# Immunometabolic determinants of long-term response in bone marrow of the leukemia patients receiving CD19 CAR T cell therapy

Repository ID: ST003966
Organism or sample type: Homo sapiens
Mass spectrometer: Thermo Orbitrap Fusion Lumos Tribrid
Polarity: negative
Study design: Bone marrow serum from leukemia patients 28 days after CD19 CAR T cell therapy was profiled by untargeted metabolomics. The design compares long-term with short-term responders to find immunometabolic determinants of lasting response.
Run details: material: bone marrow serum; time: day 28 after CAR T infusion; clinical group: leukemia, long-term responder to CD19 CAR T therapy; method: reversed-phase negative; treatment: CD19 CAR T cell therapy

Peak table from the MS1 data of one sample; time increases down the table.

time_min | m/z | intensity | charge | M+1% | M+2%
11.15 | 693.0373 | 3.2e5 | - | - | -
11.15 | 275.0122 | 2.9e5 | - | - | -
11.16 | 559.0027 | 3.1e5 | - | - | -
11.17 | 433.3327 | 8.7e5 | - | - | -
11.17 | 381.3374 | 6.4e5 | - | - | -
11.18 | 589.4480 | 4.5e5 | - | - | -
11.19 | 553.0318 | 3.5e5 | - | - | -
11.19 | 503.0340 | 3.0e5 | - | - | -
11.20 | 613.0129 | 3.9e5 | - | - | -
11.20 | 475.0401 | 3.7e5 | - | - | -
11.20 | 421.0298 | 3.5e5 | - | - | -
11.21 | 282.9812 | 5.5e5 | - | - | -
11.21 | 258.9814 | 4.9e5 | - | - | -
11.21 | 233.0041 | 4.8e5 | - | - | -
11.21 | 306.9822 | 3.7e5 | - | - | -
11.22 | 178.2959 | 8.0e5 | - | - | -
11.22 | 575.0536 | 5.0e5 | - | - | -
11.22 | 128.9968 | 4.6e5 | - | - | -
11.23 | 173.0031 | 4.7e5 | - | - | -
11.23 | 560.9990 | 4.0e5 | - | - | -
11.24 | 266.9869 | 6.2e5 | - | - | -
11.24 | 231.0056 | 5.0e5 | - | - | -
11.24 | 597.0560 | 4.2e5 | - | - | -
11.24 | 423.0272 | 3.8e5 | - | - | -
11.24 | 653.0442 | 3.7e5 | - | - | -
11.25 | 561.4134 | 5.0e5 | - | - | -
11.25 | 228.9939 | 3.9e5 | - | - | -
11.25 | 518.9898 | 3.2e5 | - | - | -
11.26 | 197.0031 | 5.7e5 | - | - | -
11.26 | 212.9977 | 5.3e5 | - | - | -
11.26 | 550.9958 | 4.5e5 | - | - | -
11.26 | 270.9814 | 4.1e5 | - | - | -
11.27 | 302.9880 | 8.7e5 | - | - | -
11.27 | 127.0012 | 6.4e5 | - | - | -
11.27 | 463.0398 | 5.5e5 | - | - | -
11.27 | 397.2054 | 3.7e5 | - | - | -
11.27 | 295.0190 | 3.0e5 | - | - | -
11.28 | 255.0261 | 5.2e5 | - | - | -
11.28 | 319.0388 | 3.3e5 | - | - | -
11.29 | 188.9979 | 5.4e5 | - | - | -
